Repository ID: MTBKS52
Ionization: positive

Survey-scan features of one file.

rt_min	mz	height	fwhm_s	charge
3.81	1216.215	5.8e1	3	-
3.81	1218.199	2.0e1	2	-
3.81	681.077	5.6e1	6	-
3.81	924.621	2.4e1	4	-
3.81	675.092	1.9e1	6	-
3.81	586.021	1.7e1	5	-
3.81	259.116	1.6e1	9	-
3.81	647.137	9.1e0	4	-
3.82	177.056	2.3e1	6	-
3.82	636.089	1.7e1	5	-
3.83	318.038	1.6e1	5	-
3.84	207.069	5.4e1	4	-
3.85	473.250	6.2e1	3	-
3.86	619.103	5.0e1	6	-
3.86	1217.209	4.5e1	2	1
3.86	338.555	4.0e1	6	-
3.86	986.323	2.3e1	4	-
3.86	614.153	5.1e1	3	-
3.86	604.134	2.6e1	4	-
3.86	629.140	1.4e1	4	-
3.87	600.111	4.8e1	3	-
3.88	592.112	4.3e1	4	-
3.88	1764.381	1.8e1	3	-
3.88	591.605	1.6e1	3	-
3.88	288.196	1.3e1	3	-
3.89	215.080	2.4e1	3	-
3.92	1192.316	1.4e1	4	-
3.92	757.198	3.2e1	3	-
3.92	641.129	9.9e0	3	-
3.93	662.072	2.6e1	3	-
3.93	628.160	2.0e1	5	-
3.93	1244.279	1.7e1	3	-
3.93	773.195	1.7e1	2	-
3.94	447.096	4.4e1	4	-
3.94	625.151	3.7e1	3	-
3.94	659.124	1.2e1	4	-
3.95	349.155	2.7e1	4	-
3.97	186.967	3.0e1	5	-
3.97	158.011	1.1e1	6	-
3.97	758.222	5.2e1	3	-
